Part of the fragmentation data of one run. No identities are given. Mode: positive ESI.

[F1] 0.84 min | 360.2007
163.075;100
105.034;23
164.079;12
253.161;8
110.066;8
115.059;8
250.085;8
220.985;7
301.207;6
221.115;4

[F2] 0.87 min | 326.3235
285.278;100
303.287;25
286.281;23
267.268;21
103.074;11
209.191;9
97.099;6
143.056;6
149.133;6
205.194;6

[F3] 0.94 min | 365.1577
243.093;100
303.290;61
110.982;57
197.029;55
167.082;50
205.089;45
188.126;43
305.244;43
285.273;39

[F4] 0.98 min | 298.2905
257.247;100
275.257;19
258.250;17
276.260;10
95.085;9
237.219;8
221.233;8
259.255;8
109.099;7
161.095;6

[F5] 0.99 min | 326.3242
285.277;100
267.267;23
303.289;15
286.284;11
111.118;7
304.295;6
109.102;6
268.268;5
135.120;5
229.216;5

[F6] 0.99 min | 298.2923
257.248;100
275.260;32
239.235;26
258.255;13
221.225;8
177.096;7
97.101;7
281.217;7
269.068;6
276.262;6

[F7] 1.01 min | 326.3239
285.279;100
286.281;36
267.269;23
303.290;20
149.133;8
265.247;6
121.102;6
111.115;5
268.269;5
287.281;5

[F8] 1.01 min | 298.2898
257.247;100
275.258;43
258.250;29
239.236;23
123.115;21
111.116;15
195.172;15
276.264;13
173.150;11
201.184;10

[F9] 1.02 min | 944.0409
261.144;100
653.424;100
774.926;96
223.097;84
199.035;76
403.177;76
848.828;76

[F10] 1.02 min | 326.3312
285.278;100
286.281;28
303.287;24
267.269;15
139.112;7
103.073;6
113.129;6
304.308;5
101.062;5
167.193;4

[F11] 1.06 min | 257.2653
103.076;100
173.150;75
117.092;60
125.099;52
187.168;47
135.117;43
219.208;41
111.079;39
150.142;35
105.036;34

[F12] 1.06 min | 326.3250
285.279;100
286.280;25
303.293;23
267.267;12
169.194;11
304.295;8
167.149;8
252.068;8
181.156;7
191.177;7

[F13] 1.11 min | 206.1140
188.071;100
146.059;42
189.073;26
159.090;25
117.057;15
144.082;12
130.064;11
91.051;10
143.073;10
115.052;9

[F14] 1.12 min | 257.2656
103.075;100
173.155;64
125.096;47
163.075;47
191.162;44
237.224;43
159.145;42
117.089;41
149.130;41
129.089;37

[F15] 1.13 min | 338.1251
257.240;100
233.135;69
224.984;62
293.183;62
294.912;62
178.098;59
215.029;59
299.082;59
205.112;53
336.187;47

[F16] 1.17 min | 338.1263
336.123;100
331.209;78
315.044;75
183.099;66
121.075;63
228.123;63
272.172;59
205.096;47

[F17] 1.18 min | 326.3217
285.278;100
286.281;29
303.288;22
267.268;18
109.100;12
103.076;9
304.294;7
137.129;7
249.261;6
247.246;6

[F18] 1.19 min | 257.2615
109.103;100
117.089;95
237.223;95
103.074;92
149.132;90
131.105;82
122.105;79
215.197;74
163.074;67
107.092;62

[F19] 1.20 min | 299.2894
257.248;100
275.259;21
258.250;17
239.236;16
276.264;9
221.226;7
259.257;6
103.079;5
141.172;5
137.131;5

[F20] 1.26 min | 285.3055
115.073;100
95.085;98
181.157;96
215.197;89
183.113;83
233.211;80
103.076;78
111.079;76
153.127;76
117.090;72

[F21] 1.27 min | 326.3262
285.278;100
267.267;19
303.286;16
286.282;15
109.099;8
123.116;8
179.182;7
215.198;6
113.097;6
167.134;6

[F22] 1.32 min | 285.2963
103.075;100
149.131;89
135.116;85
109.099;64
167.142;53
117.089;51
145.120;50
229.212;49
121.099;47
247.243;47

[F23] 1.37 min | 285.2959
243.231;100
103.076;97
167.141;85
131.105;80
109.101;76
233.208;70
125.095;68
107.085;65
139.112;56
247.240;42

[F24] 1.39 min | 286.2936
103.074;100
109.102;64
209.192;63
153.128;56
187.166;54
247.243;54
215.199;49
265.256;49
121.967;37
219.204;37

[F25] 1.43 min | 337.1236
335.129;100
168.868;55
177.086;55
106.035;52
125.096;50
250.010;50
335.217;43

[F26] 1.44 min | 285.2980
109.101;100
103.074;90
101.061;70
107.085;67
135.118;67
117.091;65
125.098;63
123.116;59
173.154;59
149.135;51

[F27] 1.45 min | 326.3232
285.280;100
303.288;16
267.268;11
286.281;10
265.251;5
287.284;5
304.294;5
95.085;4
229.217;3
168.181;3

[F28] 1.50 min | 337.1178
335.122;100
223.106;65
132.974;41
296.197;38
257.249;36
149.061;35
150.062;33
119.060;32
256.914;32
335.218;32

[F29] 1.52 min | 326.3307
285.279;100
303.289;16
286.282;16
267.268;12
287.294;8
137.129;7
97.102;6
135.115;6
149.127;5
304.298;5

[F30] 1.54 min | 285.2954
103.076;100
135.117;74
201.186;66
215.202;49
95.086;48
145.121;47
151.145;46
205.192;42
125.095;39
247.236;39

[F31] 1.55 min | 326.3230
285.277;100
303.289;28
286.282;24
304.294;15
111.118;12
247.245;9
267.268;9
268.270;8
121.101;8
207.210;8

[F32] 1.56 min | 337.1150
316.209;100
335.120;96
209.045;88
164.079;80
279.010;76
106.037;68

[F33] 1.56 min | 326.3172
285.278;100
303.290;40
286.281;36
265.256;13
115.074;13
267.265;12
137.132;10
125.131;9
283.264;9
195.184;8

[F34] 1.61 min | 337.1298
335.169;100
106.045;88
215.175;83
145.046;79
257.256;67
335.122;62

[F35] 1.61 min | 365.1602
267.268;100
348.954;72
177.065;59
303.149;59
243.096;51
273.255;51
175.916;49
275.095;49
278.134;49
349.195;49

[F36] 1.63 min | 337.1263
335.178;100
212.845;91
239.064;91
335.126;91
188.067;87
240.243;83

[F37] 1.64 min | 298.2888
257.248;100
258.250;25
239.234;12
275.255;11
240.240;7
117.092;6
127.107;6
139.110;6
259.165;6
276.261;6

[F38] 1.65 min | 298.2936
257.247;100
275.256;29
239.235;22
258.251;18
109.100;15
123.119;11
121.099;7
276.268;7
157.120;7
167.919;7

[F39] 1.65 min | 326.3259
285.278;100
286.283;42
303.289;22
267.271;17
97.099;12
248.256;8
137.135;8
214.187;7
306.297;7
95.085;7

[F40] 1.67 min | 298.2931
257.247;100
239.234;21
275.257;17
258.251;16
289.272;9
153.124;8
240.248;7
97.065;6
123.116;6
220.200;6

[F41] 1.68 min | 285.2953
103.076;100
111.080;71
109.099;58
121.101;58
131.105;58
163.147;54
149.131;53
117.091;50
223.213;50
283.151;46

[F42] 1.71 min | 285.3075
103.075;100
201.185;96
229.218;72
131.108;58
111.078;50
117.093;50
143.110;46
154.129;45
97.100;43
93.072;39

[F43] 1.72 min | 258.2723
117.093;100
103.075;59
101.059;58
139.109;40
173.154;38
95.084;37
256.262;37
125.093;35
149.128;31
153.129;31

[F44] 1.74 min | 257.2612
103.077;100
121.100;57
125.097;52
117.093;48
109.096;40
164.160;40
237.219;40
131.107;37
124.086;34
195.182;34

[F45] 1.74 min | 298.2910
257.246;100
258.250;37
275.257;26
109.104;17
239.241;15
95.085;12
219.198;12
125.096;10
276.257;10
201.178;8

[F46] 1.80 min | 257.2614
103.075;100
201.186;83
131.106;73
117.090;60
149.131;56
150.132;45
163.072;45
163.141;45
125.098;43
219.213;43

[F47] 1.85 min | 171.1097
139.037;100
111.041;88
130.008;77
142.056;73

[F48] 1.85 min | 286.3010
201.183;100
121.100;85
111.119;80
247.240;76
187.167;74
196.176;74
145.120;67
117.091;65
159.140;61
195.175;59

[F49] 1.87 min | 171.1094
155.034;100
125.058;61
148.016;61
96.957;56
154.980;56
155.101;56
99.046;53
109.105;53
169.050;53

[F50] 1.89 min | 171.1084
169.051;100
123.120;80
155.105;80
137.054;71
132.002;69
169.000;69
141.051;66
148.973;66
128.107;63
131.942;63

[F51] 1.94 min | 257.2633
167.141;100
117.093;91
103.077;89
131.104;77
149.129;75
237.216;71
219.209;68
145.120;64
101.058;57
139.112;55

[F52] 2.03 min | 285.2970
103.075;100
109.101;55
201.184;54
187.168;52
125.095;48
283.154;47
215.201;42
195.171;41
135.117;40
243.231;38

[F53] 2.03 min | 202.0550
131.058;100
96.960;48
143.059;41
95.087;35
159.947;29
114.974;24
132.064;24
166.110;24
175.040;24
123.079;22

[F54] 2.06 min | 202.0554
175.034;100
183.100;64
131.059;50
176.082;45
188.072;45
113.963;43
104.052;40
144.063;40
180.072;38
124.044;36

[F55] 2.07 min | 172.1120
130.967;100
111.047;65
128.952;53
155.959;49
112.955;47

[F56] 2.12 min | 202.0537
175.037;100
188.072;71
117.941;39
147.120;39
151.081;39
176.969;39
177.028;39
156.140;38
141.065;36
141.089;36

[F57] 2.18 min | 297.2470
257.247;100
239.235;30
275.260;18
258.248;17
109.103;15
95.083;10
295.123;9
184.134;8
100.085;8
275.089;8

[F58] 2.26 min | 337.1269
335.127;100
241.125;38
177.126;35
143.072;34
209.129;34
189.079;32
123.080;31
245.233;30
261.031;30
156.073;28

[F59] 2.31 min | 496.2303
185.080;100
281.100;40
227.089;29
153.055;23
299.111;20
186.083;20
197.080;19
317.121;19
125.059;15
154.062;14

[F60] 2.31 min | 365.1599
167.066;100
123.045;73
159.080;54
181.066;46
165.074;41
270.142;41
333.657;41
152.102;39
176.045;39
348.234;39

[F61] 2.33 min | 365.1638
243.102;100
363.166;71
259.066;40
362.214;38
260.104;37
285.178;37
223.142;35
319.154;33
165.053;32
205.191;32

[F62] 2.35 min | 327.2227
285.277;100
267.271;23
286.280;23
303.288;16
111.114;11
177.108;10
325.162;8
283.177;8
249.263;8
268.268;7

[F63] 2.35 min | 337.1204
335.128;100
196.043;51
140.054;47
181.047;47
299.099;47
167.082;44
275.261;44
319.157;44

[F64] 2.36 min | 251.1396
249.105;100
167.108;47
129.069;38
140.144;34
207.164;32
97.067;30
157.116;28
217.125;28
111.112;27
114.048;27

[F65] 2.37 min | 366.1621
137.082;100
109.101;91
186.035;91
364.359;91
130.065;87
171.147;87
188.067;87
244.108;87
314.123;87
159.088;83

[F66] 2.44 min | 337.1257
335.131;100
302.966;47
139.051;41
104.889;37
217.107;37
295.049;37
125.060;36
291.033;36
154.090;34
275.267;34

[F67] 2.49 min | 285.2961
283.151;100
283.110;61
95.085;52
191.179;51
265.142;49
103.078;44
109.098;40
135.116;37
117.087;35
123.080;33

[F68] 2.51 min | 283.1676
281.132;100
173.149;42
265.144;37
95.081;30
150.018;30
251.087;28
123.121;27
148.037;26
185.117;26
153.121;25

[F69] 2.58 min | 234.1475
217.106;100
173.080;31
155.070;16
218.110;15
199.098;12
111.044;7
174.081;6
129.054;5
129.069;4
168.055;4

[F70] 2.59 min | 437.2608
147.042;100
315.118;100
133.087;92
138.033;92
321.089;92
158.041;88
303.053;88
206.992;80
225.115;80
332.141;80

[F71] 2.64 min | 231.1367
217.107;100
173.081;19
155.071;16
199.094;13
111.043;13
157.086;8
97.030;7
129.056;6
169.090;6
99.044;5

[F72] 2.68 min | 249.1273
157.064;100
231.100;97
215.133;85
204.080;79
188.059;77
133.034;71
173.061;71
188.091;71
130.083;68
241.101;68

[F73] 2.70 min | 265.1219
249.112;100
144.054;18
207.103;14
203.072;10
228.042;9
187.076;9
159.088;8
205.032;8
105.036;8
105.065;8

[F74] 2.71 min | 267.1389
249.113;100
250.115;15
128.061;10
115.054;7
221.119;7
159.077;6
187.072;5
117.069;5
129.069;4
141.069;4

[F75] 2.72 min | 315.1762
279.138;100
211.076;52
149.058;40
280.146;23
105.033;20
237.091;19
141.070;14
150.063;13
253.120;13
225.093;12

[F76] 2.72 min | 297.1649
257.247;100
239.089;39
279.135;32
239.236;28
275.256;19
240.092;17
258.252;16
103.074;15
237.091;15
225.091;12

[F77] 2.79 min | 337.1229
120.082;100
194.975;92
142.064;88
305.098;88
124.042;81
133.087;81
171.076;81
261.128;81
121.088;73
139.000;73

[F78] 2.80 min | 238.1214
120.080;100
192.101;83
166.086;52
103.055;44
95.084;22
121.082;22
193.101;18
98.980;15
124.051;15
120.031;14

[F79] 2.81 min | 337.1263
335.179;100
268.058;74
177.065;71
306.722;68
239.092;65
270.054;65
312.216;65
123.052;62
177.126;62
186.128;62

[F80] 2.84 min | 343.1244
181.049;100
163.075;87
105.034;40
137.061;32
325.093;16
155.068;14
164.079;13
182.051;12
140.045;10
297.197;10

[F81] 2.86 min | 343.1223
181.049;100
163.076;75
137.060;24
325.091;23
105.033;12
199.062;12
140.044;12
138.032;10
182.053;9
155.073;8

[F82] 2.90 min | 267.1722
249.114;100
141.069;55
265.143;50
219.087;45
115.056;37
159.079;36
159.115;29
181.117;28
223.065;28
129.069;26

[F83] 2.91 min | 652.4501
635.388;100
337.104;64
649.389;48
636.397;47
632.347;33
637.379;29
321.135;28
371.191;28
199.058;26
518.198;26

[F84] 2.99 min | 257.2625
117.091;100
145.125;96
103.076;70
171.142;68
125.129;58
160.141;57
131.104;55
167.142;52
201.187;51
159.137;49

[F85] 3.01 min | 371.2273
191.143;100
133.100;88
137.096;70
209.153;40
163.146;19
149.134;16
210.156;14
173.132;14
119.087;12
95.087;12

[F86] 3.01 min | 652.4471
635.386;100
177.110;29
393.187;23
636.389;23
337.105;22
153.070;21
307.161;21
204.085;18
289.106;18
338.111;18

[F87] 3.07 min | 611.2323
303.086;100
465.140;27
177.052;20
304.090;15
153.021;13
450.146;12
449.142;12
346.101;10
431.133;10
196.034;9

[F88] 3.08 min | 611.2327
303.087;100
177.055;24
304.090;24
465.139;24
233.076;14
431.133;14
153.017;13
449.141;12
305.092;12
195.026;11

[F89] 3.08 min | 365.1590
155.101;100
303.094;87
177.107;83
248.103;83
125.058;77
307.160;77
323.170;77
362.696;77
185.117;73
171.095;70

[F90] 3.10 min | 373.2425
211.168;100
193.158;39
212.173;34
185.114;33
135.117;31
175.148;20
191.140;19
109.101;18
137.098;18
133.102;15

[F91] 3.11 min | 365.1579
325.079;100
171.103;78
292.201;76
308.151;68
198.072;61
227.059;61
118.029;59
144.078;59
207.095;59
261.051;59

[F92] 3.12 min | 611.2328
303.087;100
465.137;23
177.054;21
304.088;20
449.145;16
153.017;15
129.055;14
281.064;14
147.064;12
301.068;11

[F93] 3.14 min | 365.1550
309.168;100
250.149;77
107.049;74
119.049;71
121.101;69
179.111;66
182.052;66
259.127;66
146.092;63
163.087;63

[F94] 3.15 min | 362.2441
163.075;100
105.033;23
177.113;21
221.132;19
199.124;12
265.168;12
353.220;11
133.084;10
343.150;10
344.158;10

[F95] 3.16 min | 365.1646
242.138;100
193.092;96
287.928;96
133.088;93
151.035;89
177.118;89
345.723;89
102.064;85
313.169;85
345.130;85

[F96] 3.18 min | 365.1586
137.059;100
164.072;69
300.107;67
136.085;64
167.072;62
183.151;62
196.123;62
123.043;59
292.106;59
347.026;59

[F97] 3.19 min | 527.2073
181.049;100
185.079;44
343.102;42
182.053;26
199.061;26
325.088;21
365.133;16
153.059;15
344.092;12
366.145;12

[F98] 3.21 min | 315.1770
107.049;100
133.065;66
149.059;53
105.033;29
191.105;23
108.053;18
149.024;16
298.209;16
103.053;13
237.092;12

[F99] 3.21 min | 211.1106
149.059;100
105.034;36
150.062;11
163.148;7
109.062;6
135.085;6
153.094;6
187.076;6
190.068;6
192.151;6

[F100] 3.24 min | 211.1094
149.059;100
105.034;33
150.064;15
106.036;5

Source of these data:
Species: Homo sapiens
Instrument: maXis
Run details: material: skin swab
Title: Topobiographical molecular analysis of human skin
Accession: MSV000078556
